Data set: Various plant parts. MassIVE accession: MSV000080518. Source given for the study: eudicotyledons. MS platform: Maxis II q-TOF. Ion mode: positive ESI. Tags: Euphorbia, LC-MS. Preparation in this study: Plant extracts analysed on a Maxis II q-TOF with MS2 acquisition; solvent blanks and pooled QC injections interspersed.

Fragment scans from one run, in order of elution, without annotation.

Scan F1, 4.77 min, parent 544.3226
495.273 / 100; 295.168 / 82; 203.107 / 79; 83.051 / 60; 395.222 / 31; 496.277 / 28; 313.178 / 20; 296.173 / 18; 239.142 / 13; 193.123 / 10

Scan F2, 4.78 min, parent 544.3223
495.275 / 100; 295.167 / 87; 203.106 / 87; 83.051 / 71; 395.222 / 40; 496.278 / 33; 313.180 / 22; 296.171 / 19; 204.109 / 13; 285.150 / 11

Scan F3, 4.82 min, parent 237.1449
107.049 / 100; 149.060 / 43; 163.115 / 15; 219.173 / 11; 116.917 / 8; 181.085 / 8; 121.068 / 8; 237.147 / 7; 159.004 / 7; 176.970 / 7

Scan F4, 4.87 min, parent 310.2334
181.086 / 100; 107.051 / 31; 149.059 / 27; 237.149 / 26; 182.087 / 8; 238.153 / 7; 121.065 / 3

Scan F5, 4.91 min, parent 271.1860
99.045 / 100; 100.050 / 15; 152.005 / 10; 141.055 / 7; 168.945 / 7; 210.964 / 7; 150.934 / 5; 212.976 / 5; 211.041 / 5; 71.092 / 4

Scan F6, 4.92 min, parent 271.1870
99.045 / 100; 210.964 / 16; 100.054 / 10; 195.135 / 6; 168.950 / 5; 255.230 / 5; 152.008 / 4; 150.072 / 4; 186.953 / 3; 85.104 / 3

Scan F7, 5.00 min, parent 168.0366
151.012 / 100; 151.088 / 34; 168.034 / 27; 84.056 / 10; 109.000 / 7; 136.097 / 7; 153.060 / 7; 110.059 / 6; 123.078 / 6; 132.067 / 6

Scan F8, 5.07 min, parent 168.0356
151.011 / 100; 168.034 / 42; 151.098 / 31; 123.072 / 22; 149.077 / 13; 109.006 / 12; 127.078 / 12; 125.094 / 11; 109.077 / 11; 110.071 / 10

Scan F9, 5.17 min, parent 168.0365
151.010 / 100; 168.035 / 100; 125.092 / 19; 151.093 / 16; 151.050 / 15; 151.070 / 15; 124.114 / 13; 98.076 / 12; 125.964 / 11; 140.077 / 10

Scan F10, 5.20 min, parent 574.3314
295.168 / 100; 277.158 / 99; 293.154 / 44; 83.052 / 36; 183.115 / 25; 395.221 / 19; 296.170 / 18; 397.238 / 13; 313.181 / 13; 377.211 / 10

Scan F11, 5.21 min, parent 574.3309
295.168 / 100; 277.158 / 77; 293.152 / 41; 183.116 / 33; 83.051 / 29; 296.172 / 29; 395.218 / 22; 278.163 / 22; 397.236 / 15; 313.176 / 15

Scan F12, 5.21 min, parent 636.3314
297.149 / 100; 385.162 / 69; 325.142 / 47; 573.271 / 40; 473.215 / 37; 145.065 / 36; 298.152 / 35; 83.051 / 32; 357.173 / 31; 281.153 / 27

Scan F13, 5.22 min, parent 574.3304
295.167 / 100; 277.158 / 66; 293.153 / 35; 83.051 / 32; 183.117 / 27; 395.219 / 16; 296.170 / 16; 313.176 / 15; 278.158 / 14; 377.209 / 13

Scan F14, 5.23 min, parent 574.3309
295.170 / 100; 277.158 / 80; 293.151 / 56; 83.052 / 49; 296.170 / 25; 395.223 / 24; 183.116 / 24; 278.159 / 23; 397.237 / 20; 313.179 / 13

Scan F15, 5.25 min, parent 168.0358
151.011 / 100; 168.038 / 67; 152.106 / 26; 125.086 / 24; 151.091 / 18; 126.091 / 16; 150.063 / 15; 106.073 / 9; 142.049 / 9; 151.038 / 8

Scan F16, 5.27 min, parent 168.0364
168.036 / 100; 151.010 / 81; 126.074 / 22; 109.005 / 22; 127.056 / 15; 109.060 / 15; 150.076 / 14; 106.073 / 10; 124.091 / 10; 125.096 / 9

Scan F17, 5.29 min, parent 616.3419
293.153 / 100; 311.162 / 32; 294.156 / 30; 83.052 / 28; 393.203 / 23; 275.144 / 21; 265.157 / 14; 247.145 / 7; 394.210 / 7; 312.165 / 6

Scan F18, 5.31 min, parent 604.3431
293.152 / 100; 294.155 / 23; 311.162 / 17; 393.203 / 12; 83.051 / 11; 275.141 / 10; 409.237 / 9; 265.158 / 9; 247.148 / 5; 411.211 / 4

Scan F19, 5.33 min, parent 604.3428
293.152 / 100; 294.154 / 22; 311.163 / 17; 83.051 / 13; 393.206 / 13; 275.141 / 10; 409.235 / 7; 265.157 / 7; 247.146 / 5; 312.168 / 4

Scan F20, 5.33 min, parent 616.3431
293.152 / 100; 311.162 / 25; 294.156 / 21; 393.204 / 18; 83.051 / 18; 275.141 / 18; 265.157 / 13; 247.147 / 6; 381.202 / 6; 312.164 / 5

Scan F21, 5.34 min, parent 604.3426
293.152 / 100; 294.156 / 25; 311.163 / 19; 83.051 / 14; 393.204 / 14; 275.142 / 11; 409.237 / 9; 265.157 / 9; 247.145 / 4; 394.212 / 4

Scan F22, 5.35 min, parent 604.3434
293.153 / 100; 294.156 / 23; 311.163 / 18; 83.051 / 16; 393.205 / 15; 275.142 / 11; 265.157 / 9; 409.237 / 7; 247.147 / 5; 312.170 / 5

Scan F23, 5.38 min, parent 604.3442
293.153 / 100; 294.156 / 23; 311.164 / 21; 83.051 / 14; 393.207 / 13; 275.144 / 10; 265.159 / 10; 409.241 / 8; 312.167 / 5; 251.142 / 5

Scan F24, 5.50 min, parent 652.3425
293.153 / 100; 294.155 / 21; 393.204 / 17; 311.164 / 16; 83.051 / 15; 275.142 / 11; 381.206 / 8; 265.159 / 7; 394.206 / 6; 247.148 / 5

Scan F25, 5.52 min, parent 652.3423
293.153 / 100; 294.156 / 23; 393.206 / 21; 311.164 / 14; 83.051 / 12; 275.141 / 9; 381.206 / 8; 265.157 / 8; 394.209 / 5; 247.148 / 4

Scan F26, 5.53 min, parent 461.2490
281.153 / 100; 299.165 / 47; 313.180 / 31; 461.252 / 24; 282.155 / 24; 443.349 / 15; 253.161 / 14; 369.209 / 10; 295.169 / 9; 425.339 / 9

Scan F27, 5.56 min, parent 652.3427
293.153 / 100; 294.156 / 22; 393.205 / 18; 311.163 / 16; 83.051 / 13; 275.141 / 9; 381.207 / 9; 265.156 / 7; 394.208 / 5; 247.146 / 5

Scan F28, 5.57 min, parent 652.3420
293.153 / 100; 393.207 / 22; 294.156 / 21; 311.163 / 14; 83.051 / 9; 275.142 / 8; 381.205 / 7; 265.157 / 7; 394.208 / 4

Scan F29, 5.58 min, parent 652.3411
293.152 / 100; 294.154 / 21; 393.207 / 17; 311.162 / 16; 83.052 / 11; 381.204 / 7; 275.144 / 6; 265.156 / 5; 394.204 / 5

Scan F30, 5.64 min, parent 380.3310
363.310 / 100; 195.121 / 49; 364.314 / 23; 133.085 / 21; 89.062 / 20; 177.111 / 10; 169.196 / 7; 257.249 / 4; 365.315 / 4; 107.070 / 3
